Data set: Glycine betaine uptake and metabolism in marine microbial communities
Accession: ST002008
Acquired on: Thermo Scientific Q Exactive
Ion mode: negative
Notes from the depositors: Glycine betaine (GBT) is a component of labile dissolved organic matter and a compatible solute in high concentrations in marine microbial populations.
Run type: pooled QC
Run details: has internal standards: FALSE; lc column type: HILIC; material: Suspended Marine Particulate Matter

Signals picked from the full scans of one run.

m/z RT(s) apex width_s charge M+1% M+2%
145.051 826 6.1e5 12 - - -
112.984 826 5.2e5 171 - - -
176.997 826 3.8e5 6 - - -
148.051 826 3.6e5 10 - - -
412.831 826 2.6e5 6 - - -
137.940 826 2.3e5 25 - - -
100.959 826 2.1e5 13 - - -
330.842 827 5.6e5 14 - - -
227.829 827 3.2e5 36 - - -
171.138 827 1.9e5 86 - - -
95.951 828 2.9e5 12 - - -
96.889 828 2.4e5 14 - - -
218.894 828 2.2e5 17 - - -
184.007 829 3.7e5 76 - - -
213.073 829 2.2e5 26 - - -
96.714 830 5.6e5 11 - - -
97.205 830 4.9e5 14 - - -
114.935 830 2.4e5 37 - - -
143.107 831 3.0e5 38 - - -
254.894 831 1.9e5 10 - - -
152.917 832 4.5e5 23 - - -
138.937 834 2.1e5 10 - - -
115.039 834 1.8e5 9 - - -
157.051 835 2.9e5 10 - - -
61.004 836 4.2e5 8 - - -
73.028 836 2.7e5 60 - - -
196.885 836 2.4e5 16 - - -
205.159 836 1.6e5 47 - - -
118.040 837 2.6e5 12 - - -
103.998 837 2.6e5 17 - - -
434.814 837 1.8e5 9 - - -
60.957 838 3.7e5 31 - - -
92.024 842 5.0e5 6 - - -
163.062 842 4.4e5 7 - - -
65.013 842 4.1e5 3 - - -
134.035 842 3.9e5 5 - - -
122.035 842 3.2e5 8 - - -
123.055 842 2.9e5 10 - - -
175.062 842 2.6e5 11 - - -
111.055 842 2.3e5 12 - - -
162.066 842 1.9e5 8 - - -
149.008 842 1.8e5 9 - - -
336.859 842 1.6e5 10 - - -
238.879 842 1.2e5 9 - - -
136.051 843 5.0e5 7 - - -
105.935 844 4.5e5 4 - - -
101.023 844 1.5e5 10 - - -
176.932 846 1.9e5 9 - - -
116.933 847 1.3e5 20 - - -
115.075 847 4.4e5 25 - - -
138.019 847 1.2e5 27 - - -
61.027 848 3.5e5 15 - - -
80.011 848 1.7e5 15 - - -
92.049 848 1.6e5 34 - - -
128.967 848 1.4e5 7 - - -
158.934 848 1.3e5 12 - - -
165.019 849 1.8e5 58 - - -
89.023 849 9.0e4 8 - - -
90.970 850 7.2e5 16 - - -
60.974 851 1.3e5 17 - - -
129.091 852 1.3e5 8 - - -
237.124 852 9.3e4 9 - - -
91.021 853 2.9e5 46 - - -
148.051 855 5.1e5 5 - - -
60.982 855 5.0e5 9 - - -
105.045 855 4.1e5 12 - - -
175.062 855 2.9e5 10 - - -
111.055 855 2.2e5 10 - - -
177.078 855 1.9e5 14 - - -
137.035 855 1.5e5 12 - - -
138.066 855 1.4e5 17 - - -
115.003 856 7.9e4 8 - - -
61.009 857 1.6e5 18 - - -
85.028 857 1.2e5 15 - - -
100.003 857 1.2e5 6 - - -
80.916 859 1.0e5 20 - - -
97.040 860 1.5e5 17 - - -
60.869 861 7.1e5 17 - - -
61.004 862 2.7e5 27 - - -
560.877 862 1.5e5 5 - - -
61.010 864 1.5e5 10 - - -
72.008 864 1.4e5 19 - - -
222.915 864 1.0e5 9 - - -
227.827 865 1.8e5 8 - - -
84.008 866 2.0e5 80 - - -
189.078 866 1.3e5 10 - - -
118.040 868 4.7e5 8 - - -
60.870 869 7.1e5 8 - - -
107.024 870 3.1e5 8 - - -
93.008 870 2.1e5 15 - - -
187.062 870 1.9e5 10 - - -
149.046 870 1.8e5 10 - - -
125.035 870 1.4e5 8 - - -
76.969 871 1.7e5 53 - - -
101.023 871 1.3e5 29 - - -
61.027 873 3.0e5 14 - - -
61.037 873 1.6e5 7 - - -
60.957 874 2.6e5 9 - - -
97.040 874 1.6e5 9 - - -
130.040 874 3.5e5 5 - - -
166.054 874 1.7e5 66 - - -
120.056 875 5.2e5 5 - - -
171.067 875 4.6e5 4 - - -
131.035 875 4.3e5 6 - - -
240.871 875 1.5e5 13 - - -
117.018 876 2.1e5 37 - - -
213.073 876 1.5e5 8 - - -
141.000 876 1.1e5 14 - - -
60.869 877 6.7e5 8 - - -
103.998 877 1.3e5 21 - - -
72.008 878 1.4e5 13 - - -
228.932 879 1.2e5 10 - - -
68.013 880 7.2e5 4 - - -
131.035 880 7.1e5 5 - - -
148.051 880 7.0e5 6 - - -
92.024 880 6.7e5 4 - - -
118.040 880 6.0e5 6 - - -
136.051 880 6.0e5 3 - - -
120.056 880 6.0e5 6 - - -
130.040 880 5.8e5 3 - - -
134.035 880 5.8e5 4 - - -
82.029 880 5.5e5 4 - - -
105.045 880 5.3e5 6 - - -
122.035 880 5.1e5 5 - - -
163.062 880 5.1e5 4 - - -
157.051 880 5.0e5 3 - - -
150.066 880 4.9e5 5 - - -
175.062 880 4.8e5 4 - - -
121.051 880 4.6e5 5 - - -
95.024 880 4.4e5 6 - - -
133.051 880 4.2e5 7 - - -
159.067 880 4.1e5 6 - - -
81.045 880 4.0e5 7 - - -
98.024 880 3.7e5 6 - - -
186.078 880 3.6e5 8 - - -
147.067 880 2.9e5 8 - - -
123.055 880 2.6e5 5 - - -
144.056 880 2.5e5 9 - - -
121.040 880 2.1e5 15 - - -
137.035 880 2.0e5 16 - - -
160.051 880 1.8e5 9 - - -
100.039 880 1.5e5 14 - - -
96.008 880 9.2e4 12 - - -
560.876 882 1.3e5 17 - - -
214.080 884 1.8e5 50 - - -
60.957 885 3.1e5 42 - - -
92.049 885 1.6e5 10 - - -
280.906 885 1.4e5 21 - - -
122.966 885 9.9e4 23 - - -
60.870 886 6.6e5 13 - - -
61.017 887 6.3e5 7 - - -
61.003 887 2.8e5 7 - - -
138.019 887 1.2e5 29 - - -
118.040 888 6.8e5 6 - - -
120.056 888 6.4e5 8 - - -
157.051 888 5.5e5 8 - - -
80.011 888 1.7e5 62 - - -
115.039 889 1.6e5 68 - - -
121.040 890 3.5e5 14 - - -
137.035 890 2.1e5 11 - - -
123.901 890 1.9e5 28 - - -
213.073 890 1.6e5 16 - - -
119.024 890 1.5e5 8 - - -
225.089 890 1.4e5 9 - - -
60.979 892 2.3e5 23 - - -
60.974 892 1.3e5 6 - - -
115.002 892 9.3e4 7 - - -
161.082 893 1.3e5 10 - - -
116.933 894 1.3e5 11 - - -
228.932 894 9.3e4 10 - - -
163.062 896 7.2e5 9 - - -
95.024 896 7.1e5 5 - - -
134.035 896 7.1e5 4 - - -
121.051 896 6.6e5 5 - - -
150.066 896 6.5e5 6 - - -
82.040 896 6.3e5 6 - - -
107.024 896 5.8e5 5 - - -
130.040 896 5.6e5 17 - - -
175.062 896 5.6e5 12 - - -
159.067 896 5.5e5 5 - - -
110.035 896 5.3e5 5 - - -
133.051 896 5.2e5 7 - - -
171.067 896 5.0e5 4 - - -
81.045 896 4.9e5 7 - - -
162.066 896 4.5e5 11 - - -
189.078 896 4.5e5 11 - - -
149.046 896 4.4e5 8 - - -
147.067 896 4.4e5 15 - - -
86.024 896 4.4e5 4 - - -
123.055 896 4.2e5 8 - - -
186.078 896 4.0e5 13 - - -
138.066 896 3.8e5 8 - - -
108.019 896 3.8e5 8 - - -
177.077 896 3.7e5 9 - - -
111.055 896 3.6e5 5 - - -
99.019 896 3.4e5 7 - - -
116.024 896 2.7e5 13 - - -
144.056 896 2.4e5 17 - - -
202.073 896 2.3e5 14 - - -
111.019 896 2.1e5 13 - - -
61.037 896 1.7e5 7 - - -
222.915 896 1.4e5 64 - - -
100.039 896 1.2e5 6 - - -
61.027 898 3.3e5 23 - - -
114.935 898 1.9e5 27 - - -
72.008 898 1.7e5 20 - - -
103.002 898 1.2e5 14 - - -
98.966 899 1.1e5 14 - - -
124.051 901 2.2e5 10 - - -
100.003 901 9.9e4 11 - - -
61.027 902 3.1e5 34 - - -
61.004 903 2.5e5 6 - - -
227.827 903 2.1e5 25 - - -
60.870 904 6.6e5 10 - - -
135.944 904 1.3e5 15 - - -
114.935 905 1.8e5 4 - - -
72.992 905 1.4e5 9 - - -
157.012 905 1.2e5 15 - - -
117.928 906 2.4e5 12 - - -
76.969 907 1.9e5 91 - - -
141.000 907 1.3e5 13 - - -
138.066 909 1.0e5 4 - - -
60.957 911 2.8e5 10 - - -
147.067 914 2.3e5 4 - - -
213.073 914 1.7e5 14 - - -
256.911 914 9.8e4 8 - - -
134.035 915 3.9e5 4 - - -
171.067 915 2.9e5 8 - - -
124.051 915 2.7e5 8 - - -
189.078 915 1.7e5 11 - - -
129.091 915 1.6e5 20 - - -
60.974 916 1.5e5 14 - - -
114.935 919 2.2e5 18 - - -
116.933 920 1.4e5 25 - - -
96.008 920 1.0e5 7 - - -
60.870 922 7.1e5 15 - - -
138.019 924 1.1e5 32 - - -
280.906 925 1.3e5 6 - - -
304.921 926 1.4e5 71 - - -
188.954 927 9.0e4 10 - - -
101.023 928 1.7e5 9 - - -
228.932 928 9.6e4 9 - - -
61.006 929 2.3e5 18 - - -
65.013 930 5.5e5 6 - - -
136.051 930 5.2e5 9 - - -
82.029 930 4.6e5 11 - - -
138.066 930 2.0e5 8 - - -
177.078 930 1.3e5 19 - - -
161.046 930 1.0e5 9 - - -
257.922 930 9.6e4 7 - - -
115.039 931 1.5e5 52 - - -
134.981 931 1.0e5 9 - - -
124.051 932 2.9e5 8 - - -
97.040 932 1.8e5 14 - - -
190.073 932 1.0e5 11 - - -
72.008 933 1.3e5 19 - - -
122.966 933 9.9e4 20 - - -
107.024 935 2.7e5 11 - - -
190.974 935 9.7e4 8 - - -
105.935 936 1.6e5 39 - - -
209.009 937 5.5e5 9 - - -
85.028 937 8.3e4 13 - - -
165.019 938 3.2e5 17 - - -
108.019 938 2.7e5 10 - - -
93.008 938 2.4e5 8 - - -
72.992 938 1.1e5 12 - - -
118.941 939 8.6e4 11 - - -
103.002 939 1.3e5 28 - - -
61.002 942 2.9e5 16 - - -
60.870 943 5.4e5 8 - - -
60.974 943 1.9e5 17 - - -
280.906 943 1.4e5 19 - - -
227.831 945 1.2e5 11 - - -
188.954 946 1.0e5 12 - - -
123.055 947 3.6e5 8 - - -
147.067 947 3.1e5 11 - - -
162.066 947 2.2e5 54 - - -
149.046 947 2.0e5 36 - - -
137.035 947 1.6e5 23 - - -
122.966 947 1.1e5 15 - - -
157.011 948 1.2e5 6 - - -
101.034 948 8.8e4 8 - - -
114.935 949 2.0e5 20 - - -
166.054 949 1.8e5 28 - - -
312.902 949 1.0e5 25 - - -
63.999 950 1.6e5 9 - - -
61.003 952 3.5e5 8 - - -
60.979 952 3.4e5 15 - - -
265.910 952 1.3e5 16 - - -
80.011 955 1.5e5 27 - - -
137.035 955 1.1e5 7 - - -
60.957 956 3.3e5 115 - - -
190.974 956 1.6e5 11 - - -
131.035 957 6.9e5 8 - - -
120.056 957 4.8e5 11 - - -
118.040 957 4.2e5 6 - - -
157.051 957 4.1e5 8 - - -
130.040 957 4.1e5 11 - - -
90.009 957 2.8e5 7 - - -
175.062 957 2.5e5 8 - - -
227.825 957 2.0e5 50 - - -
144.056 957 1.8e5 12 - - -
187.062 957 1.8e5 11 - - -
93.008 957 1.8e5 6 - - -
172.062 957 1.8e5 33 - - -
160.051 957 1.3e5 9 - - -
177.077 957 1.3e5 13 - - -
228.932 957 1.1e5 44 - - -
246.930 958 2.7e5 107 - - -
256.911 958 1.8e5 10 - - -
145.051 959 5.5e5 14 - - -
107.024 959 2.4e5 12 - - -
85.028 959 9.9e4 8 - - -
171.138 960 1.5e5 78 - - -
138.019 960 1.2e5 21 - - -
100.039 961 1.1e5 6 - - -
94.992 962 1.2e5 18 - - -
304.921 963 1.5e5 6 - - -
61.006 965 2.3e5 10 - - -
63.999 966 1.6e5 5 - - -
141.001 966 1.1e5 13 - - -
89.023 966 9.3e4 14 - - -
156.942 967 1.9e5 102 - - -
112.998 969 1.6e5 37 - - -
100.003 969 1.0e5 17 - - -
72.008 970 1.5e5 37 - - -
102.055 970 1.1e5 16 - - -
222.915 971 1.5e5 9 - - -
165.019 972 1.9e5 53 - - -
92.024 972 5.4e5 8 - - -
61.004 972 4.1e5 10 - - -
122.035 972 3.7e5 8 - - -
66.009 972 2.9e5 8 - - -
65.997 972 2.4e5 8 - - -
107.024 972 2.4e5 12 - - -
108.019 972 1.9e5 8 - - -
173.082 972 1.5e5 8 - - -
72.992 972 1.4e5 8 - - -
100.039 972 1.1e5 8 - - -
116.024 972 1.0e5 10 - - -
93.008 972 1.0e5 7 - - -
136.051 973 4.4e5 9 - - -
163.062 973 4.2e5 8 - - -
149.046 973 1.5e5 8 - - -
96.008 973 1.4e5 9 - - -
166.062 974 1.1e5 7 - - -
105.935 975 1.6e5 21 - - -
198.078 976 1.4e5 10 - - -
129.091 977 1.4e5 19 - - -
304.921 978 1.5e5 61 - - -
312.902 981 1.2e5 16 - - -
122.966 981 1.1e5 9 - - -
60.979 982 3.0e5 11 - - -
190.974 984 1.3e5 10 - - -
116.933 984 1.1e5 17 - - -
129.091 985 1.3e5 18 - - -
110.035 986 2.5e5 26 - - -
237.124 987 7.5e4 7 - - -
265.910 988 1.1e5 20 - - -
166.053 989 1.3e5 8 - - -
101.023 989 1.2e5 10 - - -
198.078 989 1.6e5 8 - - -
145.051 992 7.2e5 8 - - -
130.040 992 4.6e5 11 - - -
148.051 992 4.0e5 9 - - -
144.056 992 1.4e5 14 - - -
187.062 992 1.3e5 12 - - -
94.992 993 1.3e5 9 - - -
227.828 994 2.3e5 12 - - -
135.944 994 1.9e5 82 - - -
76.969 995 1.7e5 10 - - -
117.018 996 1.3e5 16 - - -
189.078 997 2.2e5 21 - - -
97.040 997 1.5e5 9 - - -
89.023 997 7.9e4 21 - - -
91.029 998 7.0e5 12 - - -
68.013 998 6.2e5 9 - - -
131.035 998 6.1e5 4 - - -
92.024 998 6.0e5 8 - - -
65.013 998 5.9e5 9 - - -
120.056 998 4.5e5 9 - - -
122.035 998 4.4e5 11 - - -
134.035 998 4.1e5 10 - - -
66.009 998 4.0e5 8 - - -
118.040 998 3.7e5 16 - - -
105.045 998 3.7e5 9 - - -
157.051 998 3.4e5 9 - - -
123.055 998 3.3e5 9 - - -
175.062 998 2.9e5 15 - - -
147.067 998 2.7e5 7 - - -
124.051 998 2.7e5 10 - - -
111.055 998 2.5e5 43 - - -
149.046 998 2.3e5 5 - - -
110.035 998 2.2e5 8 - - -
125.035 998 2.0e5 13 - - -
114.019 998 1.9e5 77 - - -
162.066 998 1.9e5 24 - - -
90.009 998 1.9e5 6 - - -
138.066 998 1.9e5 21 - - -
177.077 998 1.8e5 32 - - -
